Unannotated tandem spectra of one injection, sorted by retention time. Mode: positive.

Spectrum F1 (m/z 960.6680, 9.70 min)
87.0419 2
117.0876 4
157.1223 4
215.1442 2
389.2608 4
447.2919 2
563.3751 2
621.4308 2
622.4348 2
679.4529 6
737.5098 3
793.4960 2
853.5795 2
873.6072 3
956.6990 2
957.1866 7
957.6875 5
957.9979 2
958.1882 20
958.3408 2
958.6915 17
960.6696 100

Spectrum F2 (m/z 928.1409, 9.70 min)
87.0431 71
117.0886 17
203.1265 18
273.1908 15
313.1983 16
337.1075 18
505.3417 13
506.3405 17
563.3787 27
621.4221 16
679.4644 21
795.5439 18
844.5826 12
853.5968 14
907.6117 70
908.1199 41
908.6252 17
909.1266 13
911.6260 13
925.6589 14
926.1709 20
928.1442 100

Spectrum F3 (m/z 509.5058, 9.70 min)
142.9379 100
144.9384 5
160.9492 10
225.2324 7
226.2131 8
253.2612 17
254.2476 89
255.2552 16
271.2761 16
281.2982 21
282.2799 94
283.2828 10
299.3053 14
310.3087 4
507.3088 6
507.3541 4
509.5044 73

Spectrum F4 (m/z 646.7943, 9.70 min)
81.0293 6
99.0785 5
115.0731 7
117.0901 19
157.1083 5
175.1323 10
186.1235 15
233.1722 8
244.1667 8
247.8343 6
267.1795 12
286.8567 8
337.1031 100
338.1222 5
380.2452 5
389.2437 7
447.3003 6
466.8012 5
505.3382 5
563.3759 7
621.4196 13
640.7604 5

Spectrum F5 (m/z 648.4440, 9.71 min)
99.0790 3
117.0903 7
186.1237 5
247.8319 4
273.1871 4
305.8724 3
306.2072 4
325.2198 4
337.1055 82
338.1110 13
389.2527 4
447.2946 4
505.3383 3
563.3716 4
646.4270 4
648.4430 100

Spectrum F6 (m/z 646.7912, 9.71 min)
81.0297 13
117.0890 15
175.1314 9
215.1474 14
233.1758 9
244.1635 13
247.8318 8
267.1776 17
302.2077 8
313.1989 10
325.2183 7
337.1042 100
371.2404 11
380.2466 8
389.2549 9
438.2825 13
445.2766 8
447.2941 11
563.3761 11
621.4140 10
640.7833 10
646.7947 8

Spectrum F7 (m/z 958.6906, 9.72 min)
99.0808 12
117.0916 33
175.1311 18
389.2426 10
447.2889 13
505.3384 12
561.3553 12
563.3806 26
564.3797 16
621.4241 26
622.4204 10
679.4666 23
680.4696 10
737.5048 25
795.5458 13
796.5391 15
853.5840 12
911.6535 10
950.1839 12
955.6923 20
956.2214 17
958.6956 100

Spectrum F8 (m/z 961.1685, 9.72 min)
87.0425 1
99.0778 1
117.0895 2
215.1435 1
389.2441 1
447.2850 1
505.3361 1
561.3684 1
563.3755 2
621.4159 2
679.4644 2
680.4568 2
737.4948 3
795.5425 2
853.5864 1
854.5892 1
957.6770 4
958.1909 17
958.6938 17
959.1926 12
959.6624 14
961.1681 100

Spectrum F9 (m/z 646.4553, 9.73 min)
81.0288 16
99.0792 13
117.0906 53
175.1310 13
186.1239 18
215.1464 15
233.1709 16
244.1649 23
247.8283 13
254.9537 10
267.1780 11
273.1849 12
305.8723 19
313.2003 14
331.2100 12
337.1055 100
389.2540 13
447.2917 15
621.4138 23
622.4220 10
641.1078 13
646.4526 23

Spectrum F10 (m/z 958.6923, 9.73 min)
87.0409 9
99.0780 9
115.0747 9
117.0905 11
175.1323 9
233.1736 12
331.2089 9
389.2490 10
447.2988 12
505.3332 13
563.3785 11
621.4102 9
679.4557 15
680.4613 9
737.4944 14
795.5443 14
853.5840 14
955.7117 12
956.6924 9
957.0071 9
957.1765 10
958.6922 100

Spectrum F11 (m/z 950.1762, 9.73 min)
87.0417 20
101.0950 17
117.0895 45
157.1248 18
175.1310 14
186.1241 17
215.1430 17
233.1720 17
244.1654 22
273.1879 41
331.2287 23
447.2957 23
563.3730 17
621.4156 18
679.4542 17
737.5013 19
795.5440 16
945.6437 60
946.1472 100
946.6501 87
947.1536 36
947.6481 15

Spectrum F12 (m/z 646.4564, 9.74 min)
99.0788 26
115.0739 20
117.0898 51
157.1189 17
175.1329 17
186.1239 32
215.1459 31
233.1756 22
244.1669 17
247.8319 23
248.1652 27
267.1777 16
305.8703 32
306.2049 22
331.2231 16
337.1036 100
447.2953 24
505.3362 18
525.3531 16
563.3798 17
621.4241 22
646.4587 30

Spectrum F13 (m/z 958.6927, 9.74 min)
99.0779 13
115.0764 11
117.0896 21
175.1308 11
215.1404 10
447.2916 15
505.3355 24
563.3766 20
621.4203 30
622.4153 12
679.4606 22
680.4596 11
737.5005 21
738.5109 10
795.5458 21
853.5931 16
854.5927 12
911.6296 16
955.7134 13
956.2073 14
956.7214 12
958.6910 100

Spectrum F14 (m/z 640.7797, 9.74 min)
81.0295 30
99.0780 43
117.0894 76
175.1329 36
186.1233 26
215.1458 22
233.1765 28
248.1624 22
267.1794 26
273.1850 22
306.2083 20
325.2019 44
331.2089 19
337.1039 22
409.2645 30
447.2959 48
467.3090 21
505.3290 25
621.4156 26
638.0920 81
638.4280 100
638.7648 30

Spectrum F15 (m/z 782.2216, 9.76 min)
81.0310 21
87.0419 34
99.0790 20
117.0905 51
215.1482 20
325.2180 28
409.2659 29
438.2922 25
447.2898 26
467.3077 32
496.3319 38
505.3387 28
525.3568 20
554.3671 25
583.4001 23
679.4678 33
737.4982 38
779.5191 34
779.5688 29
780.2324 29
780.5718 27
782.2255 100

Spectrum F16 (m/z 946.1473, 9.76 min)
87.0435 19
99.0791 12
115.0733 17
117.0895 32
175.1328 23
233.1727 13
244.1667 16
302.2100 15
389.2542 20
447.2867 11
505.3345 16
563.3754 27
621.4145 19
679.4608 19
737.5032 14
738.5038 12
795.5354 16
796.5450 12
943.1636 12
943.6671 18
944.1635 11
946.1473 100

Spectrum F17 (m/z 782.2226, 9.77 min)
87.0430 34
99.0783 21
101.0954 25
117.0889 36
175.1274 20
233.1753 30
331.2205 26
389.2497 33
409.2661 17
438.2849 25
447.2956 23
467.3105 28
505.3368 25
525.3533 17
563.3795 26
621.4210 23
679.4567 25
737.5059 42
738.5040 19
779.5302 17
780.5641 31
782.2251 100

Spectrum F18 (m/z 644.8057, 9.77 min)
81.0299 53
99.0795 38
117.0898 77
175.1317 54
186.1238 63
215.1453 41
233.1752 41
247.8298 71
267.1772 69
305.8724 45
313.1950 38
389.2507 80
409.2663 55
438.2875 68
447.2930 90
467.3094 44
496.3271 45
505.3338 100
525.3538 39
563.3749 72
564.3826 44
621.4178 65

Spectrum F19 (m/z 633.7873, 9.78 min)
81.0286 45
87.0425 48
101.0966 24
108.0854 100
115.0739 43
117.0891 81
137.1054 38
157.1177 42
166.1260 64
175.1303 99
186.1213 34
195.8015 33
206.1382 24
233.1754 67
248.1636 21
291.2136 35
293.7014 25
447.2982 30
475.2898 22
563.3812 22
621.4136 34
631.4175 32

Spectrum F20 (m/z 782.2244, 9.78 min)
87.0417 11
99.0789 14
117.0882 26
175.1306 17
306.2023 16
325.2220 15
383.2691 10
438.2874 18
447.2908 19
467.3161 14
467.8074 14
496.3385 14
525.3529 15
554.3708 12
563.3723 11
679.4543 15
737.4946 16
776.2183 10
779.5150 19
780.2269 11
780.5688 15
782.2222 100

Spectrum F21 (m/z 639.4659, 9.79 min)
81.0297 70
87.0419 57
99.0802 64
117.0882 96
175.1320 98
215.1440 62
233.1725 100
244.1640 86
247.8303 86
248.1638 75
267.1761 78
273.1888 68
337.1048 66
351.7292 60
389.2509 95
409.2637 80
438.2848 94
447.2958 86
467.3083 72
467.8114 86
496.3301 70
505.3327 93

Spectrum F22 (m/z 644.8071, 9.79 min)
81.0301 52
99.0791 58
117.0896 61
175.1312 49
186.1251 50
215.1437 55
244.1650 46
247.8290 62
248.1635 53
267.1771 67
325.2165 39
380.2428 41
389.2483 44
409.2678 52
438.2896 39
447.2922 100
467.3105 48
467.8151 39
496.3309 60
505.3309 69
563.3799 72
621.4150 72

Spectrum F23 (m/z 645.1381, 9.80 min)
81.0297 66
99.0790 57
101.0951 55
117.0903 77
175.1321 68
186.1237 78
233.1734 52
244.1650 78
247.8297 100
248.1625 54
267.1785 97
273.1847 59
302.2082 52
305.8720 76
389.2509 70
409.2679 67
438.2872 70
447.2953 87
467.3094 65
505.3331 86
563.3728 79
621.4205 87

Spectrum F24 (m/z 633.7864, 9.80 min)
81.0271 25
99.0804 51
108.0857 60
115.0760 47
117.0890 100
137.1073 76
157.1203 25
159.1382 22
166.1273 27
175.1293 29
195.1457 47
195.8042 51
215.1469 43
233.1724 41
331.2322 28
389.2607 19
447.3007 27
452.3083 18
505.3357 29
621.4124 20
631.3893 26
631.4211 17

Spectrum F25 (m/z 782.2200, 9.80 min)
99.0785 25
117.0914 37
157.1191 16
175.1322 16
186.1252 17
215.1415 15
351.2273 28
363.9166 17
447.2916 25
467.3045 22
496.3325 19
505.3317 27
525.3450 27
612.4240 15
670.4573 14
679.4580 30
737.4933 28
779.5170 23
780.2510 19
780.5384 16
780.5736 19
782.2184 100

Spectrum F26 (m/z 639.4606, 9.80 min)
81.0302 48
99.0794 51
117.0887 89
175.1316 61
186.1214 42
215.1457 54
233.1751 44
247.8301 100
267.1776 38
273.1841 47
325.2019 49
337.1036 47
389.2498 58
409.2665 55
438.2886 46
438.7915 42
447.2925 72
467.3079 46
496.3303 37
505.3333 80
563.3768 52
621.4229 50

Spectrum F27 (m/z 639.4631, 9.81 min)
81.0305 50
99.0779 43
117.0896 76
186.1222 50
215.1427 54
233.1749 38
247.8309 91
267.1777 100
273.1879 65
302.2085 62
305.8732 45
337.1053 41
380.2494 42
389.2499 64
409.2690 64
438.2879 77
438.7885 45
447.2936 63
467.3097 50
505.3367 57
563.3769 51
621.4176 39

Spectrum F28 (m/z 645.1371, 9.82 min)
117.0899 77
175.1346 48
186.1226 54
215.1464 71
244.1652 45
247.8306 79
267.1779 86
286.8600 60
305.8739 55
325.2164 42
351.2263 47
371.2415 42
380.2495 46
389.2511 100
409.2670 88
438.2894 76
447.2935 85
467.3122 57
467.8108 49
505.3341 88
563.3766 100
621.4173 93

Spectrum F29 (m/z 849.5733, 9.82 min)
81.0306 5
99.0782 9
117.0909 5
157.1202 11
186.1245 7
215.1605 7
264.8463 5
365.1345 7
720.5167 5
798.0486 6
826.5673 15
827.0844 7
828.0911 8
845.0984 6
845.5694 14
846.5524 6
846.6052 8
847.0983 36
847.5124 6
847.6010 61
847.6856 7
849.5760 100

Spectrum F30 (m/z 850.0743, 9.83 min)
87.0441 6
99.0781 6
157.1264 5
264.8441 4
293.2059 5
326.2405 4
371.2474 5
679.4529 4
798.0479 5
798.5462 4
802.5670 4
805.5373 7
826.5724 18
827.0823 7
828.5587 5
846.5670 11
846.8932 7
847.0997 21
847.2880 4
847.6096 24
848.1017 19
850.0793 100

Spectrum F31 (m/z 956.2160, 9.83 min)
87.0433 56
99.0787 30
101.0941 29
117.0895 47
175.1314 43
389.2512 46
447.2925 89
505.3352 74
506.3368 32
563.3785 88
621.4149 74
622.4316 30
679.4595 86
680.4673 48
737.5007 100
738.5062 44
795.5481 76
796.5523 48
853.5903 62
854.5925 41
911.6370 48
956.2144 44

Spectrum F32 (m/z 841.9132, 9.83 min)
87.0415 5
99.0777 6
157.1245 7
175.1340 8
389.2502 4
438.8021 4
467.3112 8
554.3647 4
554.8660 6
563.3717 4
583.3907 7
737.4913 6
783.5403 20
783.8776 22
784.2121 15
795.5433 5
837.8669 5
839.2815 5
839.5847 5
839.9333 16
840.2666 20
841.9205 100

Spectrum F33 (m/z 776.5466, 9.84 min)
81.0291 56
99.0790 58
101.0941 34
115.0740 37
117.0900 100
157.1049 36
244.1649 39
267.1720 35
305.8788 34
409.2653 48
438.2902 66
438.7855 53
447.2964 68
467.3058 69
467.8100 42
496.3307 47
505.3344 36
545.3712 34
563.3823 41
621.4153 52
679.4608 52
737.5067 78

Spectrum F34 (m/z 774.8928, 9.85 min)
87.0441 62
99.0795 65
117.0913 69
157.1235 50
175.1293 40
186.1253 41
247.8308 52
286.8536 42
313.2011 38
389.2510 100
409.2715 43
447.2949 59
467.3079 78
467.8121 47
496.3332 40
505.3384 67
525.3499 63
554.3704 37
612.4139 51
612.9200 40
679.4523 39
737.4946 39

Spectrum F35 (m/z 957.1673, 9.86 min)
87.0425 64
117.0897 50
157.1250 27
175.1334 36
233.1750 37
389.2481 33
447.2945 59
505.3305 55
563.3757 82
621.4141 69
679.4579 75
737.5029 73
738.5045 29
795.5425 77
796.5453 39
853.5884 47
854.5972 27
911.6237 49
936.6476 36
937.1372 48
950.1754 29
957.1691 100

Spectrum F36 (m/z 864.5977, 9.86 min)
175.1310 7
244.1645 10
296.1950 5
345.1886 6
666.7879 5
783.8113 6
818.7621 6
825.8926 8
843.5800 8
853.5978 11
860.2365 7
860.5905 16
860.9261 21
861.2293 12
861.5225 6
861.6135 9
861.6658 7
861.9171 7
862.1186 25
862.6349 11
863.0555 8
864.5950 100

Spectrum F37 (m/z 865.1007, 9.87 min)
99.0799 11
157.1183 4
175.1311 6
177.1195 6
262.1983 5
298.1538 5
429.2632 4
559.5301 4
679.4571 6
777.5367 6
783.5461 7
787.0564 4
841.9103 6
842.5829 5
860.9237 12
861.2512 13
861.5798 10
862.1115 12
862.6206 15
863.1301 6
863.5683 13
865.1070 100

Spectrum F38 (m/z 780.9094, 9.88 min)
87.0429 49
99.0791 58
101.0943 44
117.0909 100
175.1317 56
267.1760 37
344.9032 39
363.9176 40
438.2875 79
438.7956 40
447.2914 44
467.8083 44
496.3304 68
505.3355 46
525.3497 42
554.8746 49
583.4008 41
583.8969 39
621.4221 51
679.4625 66
737.5057 79
738.5114 37

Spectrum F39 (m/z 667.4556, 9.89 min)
81.0296 6
87.0422 6
101.0942 6
115.0747 6
117.0918 11
175.1353 9
215.1474 5
219.1447 5
244.1682 5
325.1943 8
337.1074 7
365.1333 15
389.2296 5
408.2623 6
408.7616 6
447.2965 7
505.3354 6
621.4127 5
647.8085 7
648.4430 13
665.1224 6
667.4594 100

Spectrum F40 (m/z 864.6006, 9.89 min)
87.0423 10
99.0787 9
119.0944 6
157.1204 9
165.1352 6
203.1375 5
233.1823 6
273.1904 7
380.2475 5
389.2528 6
438.2755 5
760.5111 5
783.5367 5
843.5630 10
860.5896 19
860.9113 12
861.2568 12
861.5665 12
861.6299 8
862.1223 23
862.6302 20
864.5977 100

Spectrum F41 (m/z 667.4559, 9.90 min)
101.0720 5
117.0885 10
157.1110 4
215.1425 4
248.1676 4
267.1797 4
282.2817 5
313.2017 4
325.1951 4
326.2077 4
365.1339 24
366.1429 5
467.3022 4
648.1069 8
648.4359 11
663.4813 4
664.4523 8
665.4640 8
665.5489 5
665.8054 5
665.9481 9
667.4550 100

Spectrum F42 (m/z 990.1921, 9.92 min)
117.0883 4
175.1342 3
186.1226 4
291.2164 3
553.3749 3
563.3879 3
621.4081 5
679.4566 3
737.5065 3
841.9525 3
903.0828 3
959.6334 5
960.6169 3
960.6577 3
986.2072 3
986.7103 5
987.2108 16
987.7120 16
988.1777 3
988.2206 8
988.6843 29
990.1945 100

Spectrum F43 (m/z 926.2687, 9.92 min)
223.0617 35
224.0657 20
225.0414 26
285.0082 26
298.0880 18
299.0598 64
342.9998 17
355.0698 95
356.0673 24
359.0293 44
360.0294 28
371.1004 74
372.1018 43
429.0899 44
445.1171 41
447.1117 17
789.9867 22
843.5552 17
922.0086 100
923.0056 42
923.6716 18
924.2722 24

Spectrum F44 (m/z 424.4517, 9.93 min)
90.9745 3
134.9856 1
154.0016 1
163.9809 1
177.0114 1
179.1056 1
180.9990 2
190.9496 2
200.1994 8
242.2564 2
275.2394 1
337.1035 4
352.6790 2
365.1448 3
366.1376 3
390.7857 1
390.8221 1
391.7915 1
404.9411 1
421.3958 1
422.2117 3
424.4521 100

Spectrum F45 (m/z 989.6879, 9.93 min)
81.0305 2
87.0445 2
99.0790 3
115.0738 2
117.0885 6
157.0946 2
157.1186 2
175.1337 3
337.1037 3
447.2969 3
621.4166 2
622.4117 3
737.5132 3
738.5103 2
795.5372 3
853.5918 2
913.6204 2
986.2103 4
986.6948 6
987.2105 16
987.7114 16
989.6880 100

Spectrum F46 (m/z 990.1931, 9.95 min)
87.0423 3
365.1350 2
389.2484 2
447.2885 3
505.3300 2
563.3799 3
564.3795 3
621.4066 3
622.4135 2
679.4606 3
680.4678 3
737.5007 4
795.5389 2
853.5703 3
853.6033 3
986.2082 2
986.7048 2
987.2067 11
987.7109 12
988.2167 8
988.6785 18
990.1890 100

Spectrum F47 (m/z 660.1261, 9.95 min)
81.0329 20
117.0916 21
175.1314 25
215.1517 17
228.8142 14
247.8286 19
267.1777 20
284.8738 12
313.1989 15
389.2505 21
409.2649 14
447.2943 18
467.3101 33
503.3296 19
505.3304 14
525.3545 12
563.3899 13
621.4288 25
657.4411 75
657.7715 100
658.1121 63
658.4495 34

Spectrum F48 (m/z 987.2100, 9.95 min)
99.0789 30
117.0893 28
331.2068 13
337.1069 13
371.2413 17
389.2484 13
447.2898 17
505.3492 14
563.3737 15
621.4100 16
679.4613 33
737.4968 18
738.5342 13
795.5512 20
796.5483 14
853.5886 17
854.5890 16
911.6315 19
966.1596 12
984.7343 17
985.2411 21
987.2138 100

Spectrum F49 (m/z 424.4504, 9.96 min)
88.0682 1
90.9756 6
126.9601 1
172.1634 3
177.1126 1
180.9867 2
195.1221 1
200.1990 3
201.2025 1
202.9982 1
284.3073 1
343.2287 1
343.8141 1
356.9763 1
365.1346 1
367.1911 1
385.2223 1
395.2256 1
422.2116 1
422.2386 2
422.3497 1
424.4515 100

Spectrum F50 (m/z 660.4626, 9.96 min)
81.0312 23
99.0809 17
115.0743 14
117.0886 55
186.1252 19
215.1451 22
247.8282 14
267.1828 23
313.2018 16
389.2471 29
409.2674 30
438.2899 24
447.2962 26
467.3209 16
505.3357 22
563.3804 17
621.4346 14
657.4419 93
657.7770 100
658.1096 78
658.4348 42
658.7919 17

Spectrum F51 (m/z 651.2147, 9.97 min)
337.1043 100
338.1095 17
647.7557 5
648.1064 38
648.4437 41
648.7771 26
649.1133 8
649.4451 6

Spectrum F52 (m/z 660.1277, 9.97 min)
81.0296 24
99.0792 27
117.0892 46
175.1322 54
186.1253 41
233.1731 20
247.8301 47
273.1877 28
389.2442 20
438.7965 27
447.2924 27
467.3059 19
467.8166 19
505.3347 18
525.3423 21
554.3730 23
563.3776 25
621.4210 27
657.4382 72
657.7789 100
658.1064 64
658.4480 28

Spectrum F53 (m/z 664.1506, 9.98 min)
81.0304 70
87.0442 54
99.0796 63
101.0947 59
117.0907 66
175.1325 100
186.1233 90
233.1744 70
247.8296 88
267.1781 98
273.1882 53
305.8711 61
306.2070 47
313.1971 57
325.2170 50
389.2474 63
409.2653 82
438.2878 77
447.2890 94
505.3349 63
621.4221 90
622.4238 51

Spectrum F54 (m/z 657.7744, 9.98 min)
81.0310 27
99.0810 27
115.0739 30
117.0897 36
175.1264 28
186.1215 36
215.1434 25
233.1756 21
247.8288 43
267.1776 30
273.1874 50
313.2014 18
337.1053 19
380.2451 31
438.2854 22
447.2938 36
464.8268 17
467.3097 43
505.3299 24
563.3750 31
621.4217 23
657.7762 100

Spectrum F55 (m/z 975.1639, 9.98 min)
99.0783 7
117.0879 15
175.1335 11
244.1594 6
273.1924 9
337.1096 7
418.2892 6
505.3382 7
563.3828 12
621.4079 10
679.4622 13
737.4975 13
795.5475 7
853.5901 9
911.6426 7
951.6800 7
952.1667 11
970.6703 6
972.1897 21
972.6858 15
973.1938 20
975.1722 100

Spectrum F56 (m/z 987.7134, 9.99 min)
87.0420 11
99.0794 7
115.0736 6
157.1159 6
255.1591 5
389.2564 6
447.2923 9
505.3376 12
563.3741 8
621.4218 16
679.4630 12
737.4982 12
795.5413 12
796.5478 13
853.5858 13
854.6018 6
911.6258 5
984.7407 10
985.2390 10
985.7322 12
986.1922 20
987.7151 100

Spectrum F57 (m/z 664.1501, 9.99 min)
81.0304 40
99.0792 54
117.0901 66
186.1244 62
215.1463 38
233.1742 39
244.1655 34
247.8318 43
248.1629 39
305.8741 41
325.2175 35
380.2465 35
389.2508 56
409.2676 100
438.2845 38
447.2920 50
467.3138 46
467.8103 42
505.3366 56
525.3463 40
563.3773 41
621.4171 69

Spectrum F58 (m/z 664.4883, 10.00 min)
81.0291 52
87.0427 78
99.0790 70
117.0905 100
175.1307 77
186.1232 69
233.1742 69
247.8293 47
248.1639 53
267.1777 58
273.1848 61
305.8722 89
380.2476 58
389.2503 82
409.2639 66
438.2895 85
447.2961 94
467.3111 71
496.3312 74
505.3336 74
563.3772 81
621.4123 79

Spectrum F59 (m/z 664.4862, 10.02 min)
81.0289 44
87.0422 47
99.0792 57
117.0901 70
175.1324 46
186.1230 54
215.1439 56
233.1753 46
244.1636 50
247.8292 58
267.1781 62
305.8700 46
325.2174 60
389.2541 65
438.2874 68
447.2922 100
467.3106 53
496.3317 48
505.3368 76
525.3535 53
563.3732 77
621.4177 67

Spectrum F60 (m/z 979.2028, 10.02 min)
99.0781 32
101.0968 23
115.0770 36
117.0889 54
157.1221 22
159.1396 32
175.1337 42
186.1241 41
215.1441 30
273.1865 38
302.2091 26
429.2921 23
563.3757 39
621.4100 28
679.4562 43
737.4953 40
738.5068 32
911.6412 21
974.6603 59
975.1691 100
975.6664 86
976.1636 39

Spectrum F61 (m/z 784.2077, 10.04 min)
99.0792 4
117.0900 4
175.1328 3
233.1731 3
325.2216 3
389.2519 4
438.2906 4
447.2934 3
467.3086 6
496.3311 5
505.3320 3
525.3553 5
525.8528 3
554.3677 4
563.3783 4
621.4206 4
679.4609 4
737.5020 4
781.8889 14
782.2242 24
782.5594 21
784.2103 100

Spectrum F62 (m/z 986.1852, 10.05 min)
87.0428 47
99.0790 50
117.0914 49
273.1829 24
331.2093 23
389.2567 29
447.2975 38
505.3351 36
563.3683 33
621.4201 55
679.4653 71
737.4978 81
738.5084 24
795.5480 66
796.5494 30
853.5810 46
854.5850 22
911.6378 40
965.6559 38
966.1581 29
969.6721 32
986.1891 100

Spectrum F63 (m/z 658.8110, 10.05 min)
81.0301 50
99.0795 42
117.0887 64
186.1242 54
215.1422 40
233.1765 51
247.8317 51
267.1768 58
273.1844 58
302.2055 41
351.2246 40
389.2497 73
409.2651 100
409.7639 44
438.2881 60
447.2908 52
467.3064 56
496.3242 67
496.8327 42
505.3301 51
563.3706 41
621.4182 48

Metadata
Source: Homo sapiens
Mass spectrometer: maXis
Study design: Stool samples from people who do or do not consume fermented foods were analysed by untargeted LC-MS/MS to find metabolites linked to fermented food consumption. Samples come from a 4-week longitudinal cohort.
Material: feces
Study: Danone fermentation study
